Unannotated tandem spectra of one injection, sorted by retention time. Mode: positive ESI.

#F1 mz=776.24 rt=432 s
355.06:100 299.05:49 371.09:36 359.02:35 223.04:32 356.06:30 284.99:22 429.08:21 357.06:20 300.05:13 372.09:12 360.02:12 167.02:12 373.08:11 297.07:11 445.11:10 225.02:10 430.08:9 361.01:8 224.04:7 415.03:7 301.04:6 341.00:5 72.99:5 281.03:5 431.08:5 503.11:5 149.01:4 446.12:4 285.99:3 239.07:3 91.01:3 303.00:3 374.08:3 358.06:3 266.98:2

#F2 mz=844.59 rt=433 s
844.59:100 783.19:30 784.18:20 782.18:14 781.19:14 841.16:12 842.15:11 785.19:10 359.04:5 679.45:5 228.96:4

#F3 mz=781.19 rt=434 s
781.19:100 357.06:10 355.06:9 299.04:8 356.06:8 223.04:6 359.02:6 300.05:5 361.01:5 301.04:5 284.99:4 373.09:4 360.02:4 371.09:3 358.06:3 224.04:3 431.08:3 225.03:3 372.09:2 167.02:2 286.99:2 430.08:2 429.08:2 374.08:2 285.99:2 297.07:1 362.02:1 432.08:1 302.04:1 281.03:1 375.07:1 72.99:1 168.02:1 283.03:1 169.02:1 149.01:1

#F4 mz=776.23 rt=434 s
355.06:100 299.05:46 359.02:35 356.06:34 223.04:33 371.09:32 284.99:23 429.08:20 357.06:16 372.09:13 360.02:12 300.04:11 297.07:11 361.01:10 225.02:9 445.11:9 167.02:8 373.08:8 430.08:8 301.04:7 281.03:5 431.08:5 285.99:5 446.11:5 224.04:5 358.06:5 91.01:5 239.07:4 303.00:4 503.10:4 341.00:4 149.01:3 415.03:3 286.99:3 298.07:3 362.01:3

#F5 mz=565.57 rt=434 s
282.26:100 310.30:85 299.29:28 327.32:23 311.30:18 283.26:15 184.86:14 309.31:11 185.86:8 328.33:8 281.28:7 565.57:7 284.79:7 565.90:5 563.38:4 286.80:4 355.92:4 300.29:3 359.18:3 263.10:3 247.10:3 333.19:3

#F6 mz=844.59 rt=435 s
844.59:100 841.16:17 783.20:15 784.20:14 785.19:11 842.15:7 781.18:5 782.19:5 842.57:5 844.71:5 302.81:4 107.92:4 389.24:3 267.09:3 829.57:3

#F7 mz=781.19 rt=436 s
781.19:100 357.06:10 355.06:9 299.05:7 356.06:7 223.04:5 358.06:4 359.02:4 300.04:4 301.04:3 373.09:3 371.09:3 361.01:3 372.09:3 360.02:3 224.04:3 284.99:3 285.99:3 286.99:3 167.02:3 225.04:2 430.08:2 431.08:2 429.08:2 184.86:1 597.45:1 297.07:1 149.01:1 298.07:1 505.11:1 359.05:1 302.04:1 445.11:1 266.87:1 432.08:1 374.10:1

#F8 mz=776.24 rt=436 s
355.06:100 299.04:57 371.09:36 359.02:36 356.06:32 223.04:32 429.08:25 284.99:24 357.06:21 297.06:14 300.04:14 167.02:13 445.12:12 372.09:11 360.01:10 373.08:9 225.02:9 430.08:9 301.04:8 224.04:8 281.04:7 149.01:7 72.99:6 431.08:6 503.10:6 415.03:5 361.02:5 239.07:5 285.99:4 341.00:4 358.05:4 374.07:4 168.02:3 184.86:3 303.00:3 298.07:3

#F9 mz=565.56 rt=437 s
282.26:100 310.29:94 283.26:26 281.28:17 327.32:17 184.86:17 311.30:16 299.29:16 309.31:14 565.58:9 300.29:6 328.32:6 242.82:5 204.89:4 185.86:4 104.95:4 331.92:4 302.81:4 565.90:4 175.00:4 351.20:3

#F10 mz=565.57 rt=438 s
282.26:100 310.30:91 327.32:31 311.30:29 299.29:29 184.86:25 281.28:24 283.26:16 309.31:12 284.80:12 565.57:9 300.29:8 328.33:7 563.37:7 565.61:5 318.90:5 284.27:5 237.09:5 242.82:5 104.95:4 505.34:4 302.81:3 195.95:3 266.87:3 565.90:3 223.07:3

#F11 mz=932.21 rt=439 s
932.21:100 355.06:7 588.56:6 782.20:6 268.98:5 261.12:5 223.04:5 339.17:5 930.25:5 346.77:4 597.45:4

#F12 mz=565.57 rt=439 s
310.30:100 282.26:81 311.30:27 299.29:21 281.28:18 184.86:15 327.32:13 309.31:12 283.27:11 565.56:9 328.33:7 563.38:6 162.02:6 312.31:5 565.61:5 300.30:5 185.86:5 284.27:4 563.43:4 242.83:4 181.05:4 104.95:4 563.46:4 329.32:3 277.16:3 235.11:3 381.08:3 435.26:3 162.88:3 266.87:3 244.93:2

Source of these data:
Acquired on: impact HD
Run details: run type: standard; material: chemical mixture standard (5 uM)
Dataset: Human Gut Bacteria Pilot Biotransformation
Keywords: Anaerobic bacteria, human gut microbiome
